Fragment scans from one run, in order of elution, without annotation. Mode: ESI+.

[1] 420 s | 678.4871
85.1031 = 90
89.0613 = 517
104.0179 = 519
121.0665 = 212
133.0876 = 999
134.0913 = 90
147.0824 = 160
149.0983 = 143
163.1138 = 124
165.0934 = 308
175.0999 = 95
177.1143 = 525
191.1083 = 95
209.1191 = 170
221.1430 = 114
233.1924 = 141
247.2087 = 770
273.2233 = 97
277.2196 = 223
291.2359 = 996
292.2386 = 254
335.2628 = 156
535.3142 = 105
603.4136 = 92
661.4587 = 344
662.4014 = 94
662.4619 = 123
678.4863 = 338

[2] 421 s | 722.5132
85.1027 = 101
89.0617 = 395
104.0180 = 366
121.0659 = 159
131.0717 = 75
133.0874 = 999
147.0811 = 103
149.0971 = 123
165.0928 = 197
175.0975 = 117
177.1149 = 360
191.1091 = 74
209.1186 = 66
233.1941 = 137
247.2082 = 387
248.2091 = 94
273.2262 = 87
277.2192 = 197
291.2355 = 675
292.2414 = 126
335.2613 = 138
345.2395 = 128
639.4156 = 75
647.4412 = 68
661.4725 = 67
705.4922 = 196
706.4820 = 151
722.5137 = 407

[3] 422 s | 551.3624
475.3070 = 36
476.3114 = 8
551.3616 = 999

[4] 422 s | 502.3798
85.1028 = 168
89.0617 = 504
104.0178 = 303
121.0670 = 999
133.0874 = 713
135.0834 = 157
147.0822 = 255
149.0984 = 239
163.1140 = 138
165.0930 = 885
166.0964 = 153
171.0656 = 102
177.1129 = 237
209.1202 = 422
210.1223 = 94
233.1934 = 135
247.2080 = 919
248.2100 = 144
271.1581 = 102
291.2354 = 894
292.2368 = 253
335.2616 = 121
359.2106 = 569
360.2165 = 174
485.3511 = 158
499.2924 = 320
499.7946 = 210
500.2966 = 212

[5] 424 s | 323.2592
81.0720 = 42
93.0735 = 37
95.0860 = 38
97.0671 = 34
97.1020 = 59
107.0876 = 36
113.0161 = 101
114.0220 = 50
121.1018 = 37
127.0339 = 73
135.1201 = 62
153.1272 = 40
184.2067 = 129
186.2247 = 999
187.2287 = 92
265.2572 = 35
289.2707 = 35
321.2131 = 46
323.2554 = 505

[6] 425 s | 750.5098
87.0457 = 920
88.0490 = 54
89.0617 = 73
121.0668 = 101
131.0722 = 118
133.0877 = 131
147.0826 = 99
149.0972 = 48
165.0934 = 177
175.1001 = 72
177.1161 = 45
191.1089 = 44
193.1246 = 28
209.1198 = 68
211.1353 = 29
219.1249 = 210
233.1931 = 498
234.1972 = 89
255.1626 = 26
259.2096 = 79
263.1526 = 31
277.2198 = 613
278.2227 = 108
303.2353 = 37
321.2470 = 84
322.2487 = 27
733.4829 = 40
750.5082 = 999

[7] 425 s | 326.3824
95.0864 = 7
184.2085 = 22
186.2240 = 220
187.2279 = 31
326.3819 = 999

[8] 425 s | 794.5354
87.0457 = 700
89.0613 = 70
121.0666 = 74
131.0715 = 117
133.0877 = 89
147.0820 = 74
149.0994 = 45
165.0934 = 118
167.1078 = 26
175.0973 = 55
177.1158 = 49
191.1086 = 38
209.1196 = 59
211.1338 = 32
219.1248 = 203
233.1926 = 377
234.1987 = 48
259.2080 = 54
263.1508 = 29
277.2193 = 485
278.2233 = 104
303.2346 = 26
321.2462 = 63
711.4380 = 137
712.4442 = 61
713.4451 = 29
777.5120 = 34
794.5354 = 999

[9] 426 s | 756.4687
755.4644 = 999
756.4684 = 384

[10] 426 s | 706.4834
87.0457 = 800
88.0495 = 51
89.0616 = 47
121.0666 = 124
131.0721 = 120
133.0877 = 98
147.0824 = 120
149.0978 = 47
165.0926 = 193
167.1075 = 33
175.0991 = 80
177.1156 = 51
191.1083 = 50
209.1190 = 73
211.1348 = 26
219.1253 = 210
220.1282 = 29
233.1928 = 434
234.1964 = 76
235.1363 = 32
259.2079 = 45
263.1522 = 38
277.2193 = 670
278.2223 = 125
321.2453 = 94
577.3285 = 30
689.4557 = 45
706.4810 = 999

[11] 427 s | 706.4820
87.0456 = 999
88.0490 = 47
89.0612 = 64
121.0661 = 140
131.0721 = 129
133.0877 = 108
147.0826 = 143
149.0978 = 49
163.1139 = 35
165.0935 = 173
166.0958 = 23
167.1092 = 30
175.0984 = 66
177.1142 = 52
191.1091 = 66
209.1199 = 67
211.1344 = 30
219.1255 = 196
233.1929 = 535
234.1970 = 89
259.2086 = 54
263.1510 = 35
277.2191 = 652
278.2233 = 139
303.2348 = 21
321.2454 = 78
689.4550 = 33
706.4815 = 846

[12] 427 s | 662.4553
87.0456 = 963
88.0482 = 42
89.0611 = 63
121.0662 = 148
131.0721 = 126
133.0878 = 89
147.0823 = 134
149.0977 = 51
163.1128 = 27
165.0929 = 217
166.0964 = 30
167.1077 = 25
175.0986 = 74
177.1148 = 52
191.1088 = 35
209.1192 = 77
211.1363 = 28
219.1255 = 190
233.1931 = 563
234.1956 = 91
259.2080 = 64
263.1524 = 33
277.2196 = 724
278.2230 = 145
321.2463 = 88
533.2984 = 43
645.4276 = 39
662.4556 = 999

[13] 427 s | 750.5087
87.0457 = 905
88.0490 = 45
89.0612 = 61
121.0676 = 91
131.0718 = 110
133.0875 = 139
147.0826 = 102
149.0974 = 45
165.0936 = 163
167.1087 = 36
175.0988 = 85
177.1142 = 74
191.1088 = 44
209.1204 = 62
211.1384 = 34
219.1244 = 189
233.1931 = 386
234.1960 = 75
259.2064 = 55
263.1520 = 47
277.2200 = 642
278.2233 = 135
303.2346 = 45
321.2462 = 90
667.4129 = 95
733.4852 = 54
734.4880 = 31
750.5091 = 999

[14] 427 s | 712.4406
711.4373 = 999
712.4408 = 369

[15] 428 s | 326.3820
85.1035 = 7
184.2065 = 19
186.2246 = 252
187.2286 = 31
326.3821 = 999

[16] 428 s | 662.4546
87.0455 = 999
88.0489 = 42
89.0609 = 56
121.0664 = 162
131.0721 = 106
133.0874 = 89
147.0821 = 125
149.0977 = 45
163.1136 = 32
165.0930 = 185
166.0963 = 24
167.1091 = 25
175.0986 = 48
177.1142 = 46
191.1086 = 34
209.1192 = 75
211.1351 = 25
219.1249 = 166
233.1928 = 524
234.1961 = 101
235.1349 = 23
259.2091 = 54
263.1531 = 32
277.2194 = 577
278.2224 = 114
321.2455 = 84
645.4259 = 30
662.4531 = 712

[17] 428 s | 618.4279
87.0456 = 999
88.0492 = 51
89.0611 = 58
121.0668 = 165
131.0718 = 123
133.0872 = 94
147.0819 = 162
149.0982 = 51
165.0925 = 225
175.0982 = 54
191.1081 = 30
209.1189 = 75
219.1250 = 153
233.1927 = 558
234.1962 = 104
259.2082 = 39
277.2191 = 678
278.2229 = 139
321.2453 = 89
393.9748 = 40
415.9767 = 31
455.9940 = 33
477.9934 = 66
489.2755 = 45
540.0118 = 192
558.0228 = 63
601.3988 = 43
618.4275 = 741

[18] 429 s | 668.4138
667.4105 = 999
668.4138 = 357

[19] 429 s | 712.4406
709.4983 = 18
712.4409 = 999

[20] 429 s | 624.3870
393.9757 = 20
475.9987 = 25
477.9948 = 46
540.0124 = 101
558.0228 = 32
622.0353 = 999
624.3868 = 908

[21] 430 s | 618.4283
87.0456 = 999
88.0489 = 46
89.0607 = 46
121.0661 = 156
131.0715 = 85
133.0877 = 68
147.0826 = 146
149.0976 = 37
163.1140 = 27
165.0930 = 188
177.1250 = 30
191.1089 = 35
209.1202 = 60
219.1248 = 108
233.1927 = 466
234.1960 = 85
259.2079 = 32
263.1518 = 32
277.2194 = 524
278.2227 = 105
321.2453 = 59
393.9745 = 41
455.9918 = 35
475.9980 = 46
477.9941 = 67
540.0121 = 167
558.0222 = 57
618.4274 = 499

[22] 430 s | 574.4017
87.0457 = 999
88.0489 = 37
89.0612 = 37
121.0662 = 174
131.0717 = 43
133.0878 = 58
135.0854 = 21
147.0822 = 117
149.0975 = 39
163.1138 = 22
165.0930 = 197
166.0950 = 27
175.0981 = 33
177.1185 = 29
191.1087 = 28
209.1203 = 65
219.1248 = 92
233.1923 = 423
234.1974 = 89
259.2074 = 29
263.1516 = 25
277.2197 = 475
278.2225 = 100
321.2461 = 60
403.2357 = 22
445.2491 = 35
574.4002 = 418

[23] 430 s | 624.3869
393.9749 = 24
455.9930 = 23
475.9977 = 27
477.9962 = 48
540.0125 = 108
558.0231 = 39
622.0357 = 999
624.3868 = 665

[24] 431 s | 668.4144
667.4104 = 999
668.4134 = 334

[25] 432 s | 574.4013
87.0456 = 999
88.0494 = 56
89.0613 = 46
121.0664 = 172
131.0715 = 59
133.0874 = 65
147.0823 = 108
149.0982 = 37
163.1144 = 27
165.0925 = 170
166.0955 = 21
175.0985 = 24
177.1236 = 22
191.1085 = 22
209.1189 = 59
219.1254 = 68
233.1927 = 466
234.1965 = 82
259.2075 = 33
277.2193 = 440
278.2235 = 88
321.2454 = 43
445.2517 = 29
574.4010 = 337

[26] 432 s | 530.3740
87.0456 = 999
88.0497 = 47
89.0612 = 33
121.0662 = 188
122.0704 = 27
131.0705 = 28
133.0873 = 63
147.0815 = 140
149.0976 = 45
165.0929 = 216
175.0969 = 20
177.1187 = 21
209.1196 = 76
219.1254 = 56
233.1920 = 475
234.1958 = 82
277.2189 = 348
278.2210 = 81
321.2476 = 22
359.2105 = 26
401.2218 = 41
423.2047 = 26
475.3076 = 20
528.3157 = 73
528.8193 = 27
530.3751 = 164

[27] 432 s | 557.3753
87.0458 = 999
88.0502 = 72
89.0620 = 175
119.0482 = 57
121.0662 = 168
128.9546 = 61
133.0874 = 249
147.0822 = 257
149.0966 = 84
150.0670 = 58
165.0940 = 113
166.0961 = 42
177.1301 = 74
191.1063 = 45
205.1613 = 48
209.1202 = 89
233.1919 = 396
234.1944 = 85
259.2054 = 62
261.2186 = 86
277.2170 = 364
278.2210 = 72
343.2306 = 79
543.3940 = 45
555.3745 = 47

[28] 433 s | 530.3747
87.0457 = 999
88.0485 = 54
89.0598 = 28
121.0671 = 159
131.0716 = 41
133.0879 = 44
147.0816 = 106
149.0975 = 43
165.0918 = 175
177.1221 = 25
197.0833 = 24
209.1190 = 50
219.1235 = 50
233.1922 = 375
234.1972 = 73
277.2195 = 330
278.2238 = 55
321.2435 = 32
359.2117 = 21
401.2195 = 35
423.2003 = 30
528.3127 = 37
530.3742 = 167

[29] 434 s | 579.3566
121.0675 = 7
133.0867 = 8
169.0498 = 7
233.1937 = 10
241.1091 = 5
277.2200 = 6
577.3667 = 5
579.3560 = 999

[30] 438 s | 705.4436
86.0077 = 488
87.0451 = 71
89.0617 = 200
121.0672 = 154
130.0340 = 815
131.0365 = 72
133.0878 = 174
147.0819 = 108
165.0927 = 334
174.0602 = 903
175.0645 = 132
177.1156 = 97
191.1097 = 54
209.1221 = 120
218.0872 = 784
219.0896 = 117
233.1938 = 624
234.1934 = 91
259.2069 = 53
262.1163 = 222
275.2386 = 59
277.2203 = 983
278.2236 = 238
306.1390 = 107
321.2467 = 63
363.2970 = 99
688.4092 = 54
705.4442 = 999

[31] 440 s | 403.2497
80.9476 = 5
129.0208 = 14
139.0054 = 17
153.0556 = 7
169.0499 = 7
185.0840 = 9
291.1225 = 17
293.1405 = 9
311.2986 = 6
343.2285 = 9
403.2503 = 999

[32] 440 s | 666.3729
121.0670 = 6
130.0335 = 12
133.0868 = 23
165.0917 = 10
174.0604 = 10
176.0571 = 7
220.0829 = 6
233.1923 = 29
234.1948 = 7
271.1548 = 7
277.2208 = 21
278.2230 = 12
321.2450 = 7
607.3995 = 16
608.3952 = 10
647.4442 = 8
663.4182 = 13
664.4763 = 9
666.3718 = 999

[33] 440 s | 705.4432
86.0077 = 292
89.0619 = 174
101.0607 = 912
121.0666 = 397
128.9557 = 100
130.0320 = 523
133.0867 = 430
147.0818 = 279
165.0927 = 507
174.0612 = 683
175.0641 = 136
177.1125 = 233
211.1290 = 122
218.0867 = 537
219.0894 = 137
233.1915 = 999
234.1935 = 316
259.2137 = 193
262.1131 = 248
277.2177 = 906
278.2181 = 148
306.1375 = 110
321.2436 = 186
576.2964 = 87
644.0165 = 151
651.4280 = 113
688.4261 = 101
705.4460 = 884

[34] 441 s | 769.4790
101.0608 = 26
165.0914 = 7
233.1940 = 8
277.2227 = 9
278.2212 = 7
765.5308 = 6
766.5266 = 24
767.5307 = 11
769.4792 = 999

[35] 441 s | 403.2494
111.0092 = 13
129.0201 = 20
139.0065 = 19
185.0836 = 12
291.1227 = 25
293.1432 = 10
311.2997 = 8
403.2494 = 999

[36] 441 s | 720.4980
89.0613 = 27
101.0611 = 999
102.0646 = 39
121.0667 = 39
133.0881 = 68
145.0876 = 101
147.0812 = 39
149.0977 = 26
165.0936 = 97
189.1163 = 29
191.1082 = 41
209.1200 = 40
233.1409 = 88
233.1924 = 192
234.1950 = 42
259.2091 = 30
277.2185 = 298
278.2251 = 49
321.2475 = 37
720.4965 = 552

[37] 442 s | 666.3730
89.0605 = 20
121.0661 = 19
133.0873 = 61
148.0853 = 18
177.1142 = 14
233.1947 = 50
277.2198 = 37
377.2708 = 16
607.3879 = 30
608.3933 = 19
647.4390 = 16
663.4832 = 19
664.4800 = 36
666.3715 = 999

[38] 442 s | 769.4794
101.0617 = 21
128.9579 = 17
133.0876 = 15
151.0556 = 15
163.1143 = 11
234.1978 = 11
277.2191 = 40
361.2428 = 14
766.5308 = 23
769.4812 = 999

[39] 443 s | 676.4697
89.0602 = 23
101.0611 = 999
102.0650 = 57
121.0656 = 54
133.0878 = 38
145.0870 = 53
147.0829 = 60
149.0974 = 33
165.0932 = 76
191.1079 = 30
209.1187 = 26
233.1392 = 81
233.1928 = 193
234.1968 = 51
259.2083 = 32
277.2195 = 274
278.2234 = 71
321.2450 = 33
322.2505 = 21
676.4695 = 425

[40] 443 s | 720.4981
87.0463 = 22
89.0605 = 31
101.0613 = 999
102.0661 = 60
121.0660 = 96
133.0865 = 67
145.0877 = 67
147.0817 = 68
149.0985 = 46
165.0921 = 86
175.0995 = 26
177.1193 = 38
205.1628 = 21
209.1180 = 42
233.1425 = 95
233.1935 = 262
234.1969 = 66
259.2107 = 44
277.2199 = 378
278.2231 = 53
303.2353 = 31
321.2434 = 35
703.4635 = 35
720.4970 = 491

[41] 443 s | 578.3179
89.0622 = 10
121.0676 = 5
133.0852 = 7
147.0823 = 5
165.0907 = 12
233.1948 = 18
234.1947 = 7
277.2178 = 14
519.3363 = 30
520.3384 = 13
578.3186 = 999

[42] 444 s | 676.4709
89.0604 = 21
101.0612 = 999
102.0645 = 71
121.0658 = 77
133.0880 = 38
145.0872 = 67
147.0834 = 82
165.0927 = 111
177.1145 = 30
209.1219 = 31
211.1317 = 28
233.1379 = 36
233.1932 = 208
234.1965 = 50
277.2190 = 270
278.2222 = 65
321.2431 = 33
676.4685 = 387

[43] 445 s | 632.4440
89.0614 = 26
101.0612 = 999
102.0641 = 81
121.0668 = 61
133.0870 = 36
145.0869 = 53
147.0827 = 44
149.0974 = 27
165.0931 = 76
209.1179 = 30
233.1391 = 32
233.1921 = 175
234.1968 = 56
277.2187 = 220
278.2238 = 66
321.2427 = 30
503.2870 = 21
632.4408 = 328

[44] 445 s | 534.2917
89.0611 = 10
115.0761 = 8
121.0672 = 12
133.0872 = 12
147.0857 = 7
165.0912 = 7
196.0461 = 8
209.1217 = 6
233.1912 = 15
277.2169 = 8
422.1665 = 9
457.3612 = 11
475.3108 = 57
476.3125 = 8
531.3907 = 8
532.4024 = 7
534.2913 = 999

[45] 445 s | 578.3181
89.0586 = 9
133.0880 = 11
165.0938 = 20
193.1266 = 10
233.1942 = 41
234.1929 = 13
277.2200 = 52
278.2228 = 13
447.2589 = 14
519.3344 = 36
520.3358 = 17
559.3839 = 15
575.4147 = 96
576.4210 = 52
578.3181 = 999

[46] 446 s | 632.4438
89.0604 = 25
101.0610 = 999
102.0646 = 73
121.0662 = 79
133.0867 = 69
145.0866 = 39
147.0811 = 65
149.0971 = 22
163.1135 = 22
165.0923 = 75
177.1236 = 25
209.1186 = 38
233.1410 = 49
233.1930 = 252
234.1922 = 33
277.2196 = 236
278.2219 = 50
321.2480 = 22
632.4426 = 307

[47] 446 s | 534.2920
89.0610 = 13
115.0748 = 7
121.0657 = 14
128.9557 = 11
165.0920 = 20
177.1159 = 7
233.1916 = 20
277.2194 = 22
284.0983 = 10
403.2436 = 11
422.1581 = 9
457.3575 = 9
475.3064 = 48
476.3213 = 11
515.3671 = 12
531.3927 = 68
532.3995 = 27
534.2913 = 999

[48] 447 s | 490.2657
115.0797 = 16
121.0684 = 8
133.0851 = 11
171.0477 = 8
183.0291 = 7
194.0297 = 7
197.0461 = 6
233.1896 = 13
319.1537 = 7
378.1396 = 16
431.2826 = 45
432.2883 = 15
433.2924 = 7
487.3724 = 27
488.3657 = 19
490.2651 = 999

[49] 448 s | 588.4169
101.0612 = 999
102.0642 = 54
121.0653 = 32
133.0882 = 38
145.0878 = 47
147.0830 = 65
149.0972 = 26
165.0939 = 116
177.1296 = 21
209.1188 = 31
233.1417 = 48
233.1924 = 175
234.1956 = 34
277.2187 = 183
278.2233 = 28
321.2473 = 23
558.0259 = 23
588.4156 = 190

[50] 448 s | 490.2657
115.0777 = 14
121.0372 = 10
121.0638 = 17
128.9579 = 9
147.0820 = 16
165.0958 = 15
227.0644 = 17
256.0641 = 15
359.2151 = 11
378.1423 = 10
431.2820 = 39
432.2732 = 9
487.3651 = 68
488.3688 = 20
490.2641 = 999

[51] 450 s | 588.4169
101.0609 = 999
102.0656 = 64
121.0680 = 42
128.9557 = 50
133.0901 = 71
149.0971 = 79
165.0887 = 42
189.1152 = 48
233.1440 = 44
233.1930 = 212
234.1937 = 58
277.2187 = 216
278.2290 = 47
558.0241 = 51
586.0468 = 74
588.4124 = 153

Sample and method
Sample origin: Homo sapiens
MS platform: maXis
Preparation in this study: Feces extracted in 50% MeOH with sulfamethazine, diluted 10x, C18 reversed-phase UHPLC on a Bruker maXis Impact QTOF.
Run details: extract: 50% methanol; treatment: with buffer; method: C18 RP-UHPLC, Bruker maXis Impact; clinical group: HIV infection with opioid and methamphetamine addiction; material: feces
Title: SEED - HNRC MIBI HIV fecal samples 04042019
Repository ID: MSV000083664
